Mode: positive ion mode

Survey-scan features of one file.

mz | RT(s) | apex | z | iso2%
421.320 | 980 | 2.2e1 | - | -
186.984 | 980 | 2.1e1 | - | -
699.663 | 980 | 1.8e1 | - | -
462.856 | 980 | 1.3e1 | - | -
112.521 | 980 | 1.2e1 | - | -
666.688 | 980 | 4.6e1 | - | -
680.696 | 980 | 4.2e1 | - | -
655.602 | 980 | 3.2e1 | - | -
714.681 | 980 | 3.0e1 | - | -
626.653 | 980 | 2.9e1 | - | -
495.476 | 980 | 2.3e1 | - | -
581.574 | 981 | 6.9e1 | - | -
635.621 | 981 | 6.8e1 | - | -
551.524 | 981 | 5.8e1 | - | -
569.579 | 981 | 4.9e1 | - | -
523.505 | 981 | 4.3e1 | - | -
494.465 | 981 | 4.2e1 | - | -
671.618 | 981 | 3.6e1 | - | -
673.649 | 981 | 3.5e1 | - | -
521.487 | 981 | 3.5e1 | - | -
689.662 | 981 | 3.2e1 | - | -
136.019 | 981 | 1.9e1 | - | -
565.543 | 981 | 6.5e1 | - | -
527.524 | 981 | 2.7e1 | - | -
102.089 | 981 | 2.0e1 | - | -
570.468 | 981 | 1.7e1 | - | -
149.934 | 981 | 1.5e1 | - | -
105.955 | 981 | 1.3e1 | - | -
690.682 | 982 | 6.7e1 | - | -
556.575 | 982 | 5.8e1 | - | -
600.556 | 982 | 5.2e1 | - | -
572.518 | 982 | 4.3e1 | - | -
601.540 | 982 | 4.1e1 | - | -
584.600 | 982 | 3.7e1 | - | -
675.654 | 982 | 3.6e1 | - | -
399.308 | 982 | 3.5e1 | - | -
720.720 | 982 | 3.5e1 | - | -
634.868 | 982 | 3.4e1 | - | -
599.523 | 982 | 3.3e1 | - | -
566.891 | 982 | 3.1e1 | - | -
509.478 | 982 | 2.7e1 | - | -
102.080 | 982 | 1.8e1 | - | -
529.545 | 982 | 1.6e1 | - | -
664.677 | 982 | 7.6e1 | - | -
520.482 | 982 | 6.2e1 | - | -
623.614 | 983 | 5.7e1 | - | -
537.509 | 983 | 5.1e1 | - | -
586.526 | 983 | 5.1e1 | - | -
498.903 | 983 | 3.6e1 | - | -
480.439 | 983 | 2.7e1 | - | -
838.815 | 983 | 1.4e1 | - | -
649.644 | 983 | 5.9e1 | - | -
558.492 | 983 | 4.0e1 | - | -
511.496 | 983 | 3.8e1 | - | -
355.275 | 983 | 2.4e1 | - | -
170.095 | 983 | 1.9e1 | - | -
609.608 | 984 | 7.0e1 | - | -
553.549 | 984 | 6.0e1 | - | -
597.606 | 984 | 5.0e1 | - | -
496.496 | 984 | 4.7e1 | - | -
541.557 | 984 | 3.5e1 | - | -
528.538 | 984 | 2.8e1 | - | -
605.574 | 984 | 7.4e1 | - | -
631.598 | 984 | 6.1e1 | - | -
565.556 | 984 | 5.7e1 | - | -
639.636 | 984 | 4.5e1 | - | -
338.339 | 984 | 4.3e1 | - | -
706.712 | 984 | 4.3e1 | - | -
652.678 | 985 | 5.5e1 | - | -
546.506 | 985 | 5.1e1 | - | -
513.516 | 985 | 3.1e1 | - | -
687.671 | 985 | 2.9e1 | - | -
147.936 | 985 | 1.9e1 | - | -
672.644 | 985 | 6.8e1 | - | -
441.343 | 985 | 4.4e1 | - | -
518.470 | 985 | 3.8e1 | - | -
482.465 | 985 | 3.0e1 | - | -
115.087 | 985 | 2.6e1 | - | -
313.236 | 985 | 2.0e1 | - | -
583.473 | 985 | 1.6e1 | - | -
385.281 | 985 | 1.2e1 | - | -
660.639 | 986 | 7.7e1 | - | -
676.666 | 986 | 6.2e1 | - | -
628.584 | 986 | 6.1e1 | - | -
837.589 | 986 | 4.9e1 | - | -
692.698 | 986 | 4.5e1 | - | -
514.523 | 986 | 3.1e1 | - | -
470.467 | 986 | 2.9e1 | - | -
669.600 | 986 | 2.8e1 | - | -
715.675 | 986 | 2.4e1 | - | -
105.955 | 986 | 1.5e1 | - | -
664.661 | 986 | 7.5e1 | - | -
686.667 | 986 | 4.7e1 | - | -
558.498 | 986 | 2.9e1 | - | -
666.834 | 986 | 1.7e1 | - | -
658.620 | 987 | 6.2e1 | - | -
614.564 | 987 | 5.9e1 | - | -
563.530 | 987 | 5.7e1 | - | -
496.480 | 987 | 4.9e1 | - | -
647.617 | 987 | 4.9e1 | - | -
684.640 | 987 | 4.7e1 | - | -
537.522 | 987 | 4.3e1 | - | -
184.986 | 987 | 3.8e1 | - | -
471.463 | 987 | 1.3e1 | - | -
657.601 | 987 | 4.6e1 | - | -
511.497 | 987 | 3.0e1 | - | -
533.488 | 987 | 2.6e1 | - | -
794.559 | 987 | 2.5e1 | - | -
427.301 | 987 | 2.2e1 | - | -
571.593 | 987 | 2.0e1 | - | -
740.691 | 987 | 1.9e1 | - | -
802.812 | 987 | 1.3e1 | - | -
548.509 | 988 | 7.3e1 | - | -
638.646 | 988 | 6.5e1 | - | -
656.617 | 988 | 5.3e1 | - | -
508.479 | 988 | 5.1e1 | - | -
513.524 | 988 | 2.7e1 | - | -
748.746 | 988 | 2.3e1 | - | -
788.600 | 988 | 2.0e1 | - | -
454.443 | 988 | 1.9e1 | - | -
559.378 | 988 | 1.9e1 | - | -
517.436 | 988 | 1.5e1 | - | -
522.497 | 988 | 6.6e1 | - | -
629.575 | 988 | 4.6e1 | - | -
551.530 | 988 | 4.5e1 | - | -
640.577 | 988 | 4.0e1 | - | -
497.488 | 988 | 3.5e1 | - | -
732.735 | 988 | 2.8e1 | - | -
504.453 | 988 | 2.6e1 | - | -
603.554 | 989 | 5.7e1 | - | -
572.509 | 989 | 4.4e1 | - | -
525.512 | 989 | 3.7e1 | - | -
655.599 | 989 | 3.2e1 | - | -
732.721 | 989 | 3.0e1 | - | -
545.478 | 989 | 2.8e1 | - | -
326.874 | 989 | 2.3e1 | - | -
768.752 | 989 | 1.9e1 | - | -
711.648 | 989 | 1.8e1 | - | -
327.249 | 989 | 1.8e1 | - | -
602.565 | 989 | 7.5e1 | - | -
672.632 | 989 | 6.2e1 | - | -
589.539 | 989 | 5.1e1 | - | -
714.680 | 989 | 3.7e1 | - | -
698.653 | 989 | 3.6e1 | - | -
726.687 | 989 | 3.2e1 | - | -
543.459 | 989 | 2.6e1 | - | -
760.746 | 989 | 2.3e1 | - | -
483.462 | 989 | 2.0e1 | - | -
651.650 | 990 | 4.1e1 | - | -
675.664 | 990 | 3.8e1 | - | -
639.653 | 990 | 3.7e1 | - | -
492.445 | 990 | 2.8e1 | - | -
521.489 | 990 | 2.6e1 | - | -
530.462 | 990 | 2.5e1 | - | -
644.607 | 990 | 7.1e1 | - | -
397.327 | 990 | 6.9e1 | - | -
510.502 | 990 | 5.9e1 | - | -
649.642 | 990 | 5.9e1 | - | -
666.681 | 990 | 5.5e1 | - | -
684.630 | 990 | 4.3e1 | - | -
691.681 | 990 | 3.5e1 | - | -
487.358 | 990 | 2.8e1 | - | -
754.698 | 990 | 1.8e1 | - | -
593.572 | 991 | 7.1e1 | - | -
674.650 | 991 | 6.8e1 | - | -
678.679 | 991 | 6.7e1 | - | -
631.590 | 991 | 5.4e1 | - | -
146.982 | 991 | 4.5e1 | - | -
482.473 | 991 | 4.2e1 | - | -
679.665 | 991 | 3.6e1 | - | -
558.490 | 991 | 3.4e1 | - | -
102.092 | 991 | 2.0e1 | - | -
495.469 | 991 | 1.9e1 | - | -
442.439 | 991 | 1.4e1 | - | -
357.255 | 991 | 1.3e1 | - | -
525.521 | 991 | 3.0e1 | - | -
136.020 | 991 | 1.8e1 | - | -
456.462 | 991 | 1.5e1 | - | -
647.611 | 992 | 5.3e1 | - | -
520.477 | 992 | 4.9e1 | - | -
509.492 | 992 | 2.6e1 | - | -
478.436 | 992 | 2.5e1 | 1 | -
802.808 | 992 | 2.1e1 | - | -
623.504 | 992 | 1.8e1 | - | -
147.940 | 992 | 1.8e1 | - | -
633.601 | 992 | 6.0e1 | - | -
565.554 | 992 | 4.9e1 | - | -
696.658 | 992 | 3.4e1 | - | -
611.632 | 992 | 3.0e1 | - | -
599.507 | 992 | 2.6e1 | - | -
527.525 | 992 | 2.6e1 | - | -
770.839 | 992 | 2.4e1 | - | -
651.663 | 993 | 4.6e1 | - | -
443.336 | 993 | 3.1e1 | - | -
283.223 | 993 | 1.4e1 | - | -
664.654 | 993 | 6.7e1 | - | -
595.587 | 993 | 6.5e1 | - | -
587.532 | 993 | 4.1e1 | - | -
384.329 | 993 | 1.7e1 | - | -
536.520 | 994 | 7.6e1 | - | -
676.661 | 994 | 6.6e1 | - | -
265.961 | 994 | 6.6e1 | - | -
637.640 | 994 | 5.8e1 | - | -
537.509 | 994 | 4.5e1 | - | -
566.888 | 994 | 3.4e1 | - | -
720.723 | 994 | 2.7e1 | - | -
470.472 | 994 | 2.3e1 | - | -
170.098 | 994 | 2.2e1 | - | -
513.511 | 994 | 2.1e1 | - | -
229.137 | 994 | 1.3e1 | - | -
635.607 | 994 | 6.1e1 | - | -
628.578 | 994 | 5.1e1 | - | -
617.455 | 994 | 3.7e1 | - | -
518.464 | 994 | 3.5e1 | - | -
544.470 | 994 | 2.8e1 | - | -
763.510 | 994 | 1.9e1 | - | -
614.555 | 995 | 7.2e1 | - | -
605.570 | 995 | 6.6e1 | - | -
644.599 | 995 | 6.5e1 | - | -
649.632 | 995 | 5.2e1 | - | -
645.608 | 995 | 4.9e1 | - | -
673.630 | 995 | 3.9e1 | - | -
585.498 | 995 | 3.3e1 | - | -
575.405 | 995 | 2.4e1 | - | -
184.984 | 995 | 1.9e1 | - | -
615.147 | 995 | 1.4e1 | - | -
672.645 | 995 | 5.4e1 | - | -
589.544 | 995 | 5.3e1 | - | -
665.659 | 995 | 4.5e1 | - | -
561.516 | 995 | 4.1e1 | - | -
542.566 | 995 | 3.9e1 | - | -
675.644 | 995 | 3.8e1 | - | -
421.323 | 995 | 3.3e1 | - | -
714.689 | 995 | 3.1e1 | - | -
471.341 | 995 | 2.9e1 | - | -
511.491 | 995 | 2.8e1 | - | -
705.703 | 995 | 2.7e1 | - | -
660.631 | 996 | 7.7e1 | 1 | -
609.603 | 996 | 6.6e1 | - | -
624.193 | 996 | 2.7e1 | - | -
313.235 | 996 | 2.2e1 | - | -
452.414 | 996 | 2.0e1 | - | -
621.611 | 996 | 7.3e1 | - | -
664.666 | 996 | 7.2e1 | - | -
610.182 | 996 | 6.0e1 | 1 | -
595.596 | 996 | 5.9e1 | - | -
692.691 | 996 | 5.9e1 | - | -
577.541 | 996 | 5.7e1 | - | -
539.531 | 996 | 5.0e1 | - | -
686.655 | 996 | 4.4e1 | - | -
103.956 | 996 | 2.8e1 | - | -
509.482 | 996 | 2.8e1 | - | -
468.451 | 996 | 2.3e1 | - | -
143.961 | 996 | 1.7e1 | - | -
458.472 | 996 | 1.3e1 | - | -
102.126 | 996 | 1.3e1 | - | -
591.560 | 997 | 6.1e1 | - | -
537.517 | 997 | 4.7e1 | - | -
506.464 | 997 | 3.9e1 | - | -
529.412 | 997 | 3.9e1 | - | -
680.688 | 997 | 3.7e1 | - | -
557.470 | 997 | 3.5e1 | - | -
689.660 | 997 | 3.4e1 | - | -
657.593 | 997 | 3.0e1 | - | -
521.472 | 997 | 3.0e1 | - | -
597.489 | 997 | 1.9e1 | - | -
531.461 | 997 | 1.7e1 | - | -
870.757 | 997 | 1.4e1 | - | -
605.578 | 998 | 6.4e1 | - | -
485.377 | 998 | 4.6e1 | - | -
525.517 | 998 | 4.2e1 | - | -
401.935 | 998 | 2.7e1 | - | -
543.458 | 998 | 2.0e1 | - | -
635.620 | 998 | 5.5e1 | - | -
441.351 | 998 | 4.7e1 | - | -
665.668 | 998 | 3.8e1 | - | -
627.555 | 998 | 3.5e1 | - | -
326.880 | 998 | 2.6e1 | - | -
551.536 | 999 | 5.0e1 | - | -
706.711 | 999 | 4.6e1 | - | -
523.495 | 999 | 3.7e1 | - | -
466.437 | 999 | 2.5e1 | - | -
540.544 | 999 | 7.6e1 | - | -
617.566 | 999 | 6.0e1 | - | -
631.603 | 999 | 4.5e1 | - | -
539.534 | 999 | 4.5e1 | - | -
532.483 | 999 | 4.4e1 | - | -
498.899 | 999 | 4.1e1 | - | -
450.398 | 999 | 2.4e1 | - | -
711.634 | 999 | 2.4e1 | - | -
748.728 | 999 | 1.9e1 | - | -
581.577 | 1000 | 7.2e1 | - | -
549.511 | 1000 | 4.3e1 | - | -
561.507 | 1000 | 4.1e1 | - | -
584.603 | 1000 | 3.8e1 | - | -
355.274 | 1000 | 1.9e1 | - | -
666.816 | 1000 | 1.7e1 | - | -
630.590 | 1000 | 7.5e1 | - | -
304.973 | 1000 | 1.4e1 | - | -
593.574 | 1001 | 7.1e1 | - | -
512.515 | 1001 | 6.6e1 | - | -
526.534 | 1001 | 5.3e1 | - | -
556.574 | 1001 | 4.0e1 | - | -
595.598 | 1001 | 7.0e1 | - | -
633.599 | 1001 | 5.8e1 | - | -
603.555 | 1001 | 5.7e1 | - | -
601.544 | 1001 | 4.2e1 | - | -
714.674 | 1001 | 3.6e1 | - | -
521.485 | 1001 | 3.2e1 | - | -
573.514 | 1001 | 2.8e1 | - | -
518.457 | 1001 | 2.6e1 | - | -
557.590 | 1001 | 2.1e1 | - | -
574.526 | 1002 | 7.4e1 | 1 | -
674.654 | 1002 | 6.6e1 | - | -
565.547 | 1002 | 6.0e1 | - | -
563.530 | 1002 | 5.6e1 | - | -
371.310 | 1002 | 4.9e1 | - | -
657.593 | 1002 | 3.8e1 | - | -
697.625 | 1002 | 1.6e1 | - | -
304.973 | 1002 | 1.4e1 | - | -
536.513 | 1002 | 7.6e1 | - | -
629.569 | 1002 | 4.2e1 | - | -
701.663 | 1002 | 3.7e1 | - | -
444.336 | 1002 | 1.7e1 | - | -
577.550 | 1003 | 5.1e1 | - | -
734.759 | 1003 | 4.3e1 | - | -
640.572 | 1003 | 4.0e1 | - | -
527.521 | 1003 | 3.1e1 | - | -
658.627 | 1003 | 6.6e1 | 1 | -
534.489 | 1003 | 5.5e1 | - | -
643.578 | 1003 | 5.2e1 | - | -
802.798 | 1003 | 2.8e1 | - | -
685.638 | 1003 | 2.8e1 | - | -
476.412 | 1003 | 2.4e1 | - | -
663.653 | 1004 | 5.7e1 | - | -
714.692 | 1004 | 4.3e1 | - | -
401.939 | 1004 | 2.5e1 | - | -
531.371 | 1004 | 2.4e1 | - | -
571.483 | 1004 | 2.4e1 | - | -
452.401 | 1004 | 2.4e1 | - | -
147.933 | 1004 | 2.1e1 | - | -
170.098 | 1004 | 1.8e1 | - | -
502.418 | 1004 | 1.7e1 | - | -
682.641 | 1004 | 3.2e1 | - | -
492.446 | 1004 | 2.5e1 | - | -
743.696 | 1004 | 2.3e1 | - | -
697.612 | 1004 | 2.3e1 | - | -
185.113 | 1004 | 1.6e1 | - | -
672.639 | 1005 | 5.7e1 | - | -
702.686 | 1005 | 4.7e1 | - | -
535.490 | 1005 | 4.5e1 | - | -
559.487 | 1005 | 3.7e1 | - | -
685.627 | 1005 | 3.3e1 | - | -
507.460 | 1005 | 3.1e1 | - | -
742.701 | 1005 | 2.6e1 | - | -
519.462 | 1005 | 2.2e1 | - | -
569.457 | 1005 | 2.2e1 | - | -
472.483 | 1005 | 1.5e1 | - | -
217.101 | 1005 | 1.4e1 | - | -
297.241 | 1005 | 1.3e1 | - | -
603.555 | 1005 | 5.8e1 | - | -
575.521 | 1005 | 4.8e1 | - | -
661.634 | 1005 | 4.7e1 | - | -
484.490 | 1005 | 3.6e1 | - | -
544.482 | 1005 | 3.0e1 | - | -
685.433 | 1005 | 2.5e1 | - | -
171.153 | 1005 | 1.3e1 | - | -
647.621 | 1006 | 5.8e1 | - | -
565.540 | 1006 | 5.0e1 | - | -
728.704 | 1006 | 3.5e1 | - | -
469.925 | 1006 | 3.3e1 | - | -
537.914 | 1006 | 2.5e1 | - | -
581.572 | 1006 | 7.0e1 | - | -
688.663 | 1006 | 6.9e1 | - | -
649.640 | 1006 | 5.7e1 | - | -
679.703 | 1006 | 3.1e1 | - | -
533.482 | 1006 | 3.1e1 | - | -
504.454 | 1006 | 2.2e1 | - | -
586.525 | 1007 | 5.1e1 | - | -
535.499 | 1007 | 5.1e1 | - | -
645.609 | 1007 | 4.7e1 | - | -
563.518 | 1007 | 4.7e1 | - | -
555.561 | 1007 | 4.3e1 | - | -
599.523 | 1007 | 3.8e1 | - | -
421.323 | 1007 | 2.3e1 | - | -
760.724 | 1007 | 2.2e1 | - | -
648.630 | 1007 | 7.8e1 | - | -
510.494 | 1007 | 6.3e1 | 1 | -
647.612 | 1007 | 5.4e1 | - | -
670.629 | 1007 | 5.1e1 | - | -
675.657 | 1007 | 5.0e1 | - | -
704.678 | 1007 | 4.7e1 | - | -
673.639 | 1007 | 3.9e1 | - | -
545.478 | 1007 | 2.8e1 | - | -
575.398 | 1007 | 2.2e1 | - | -
722.616 | 1007 | 2.2e1 | - | -
422.346 | 1007 | 1.8e1 | - | -
265.961 | 1008 | 7.4e1 | - | -
615.550 | 1008 | 5.6e1 | - | -
496.478 | 1008 | 4.7e1 | - | -
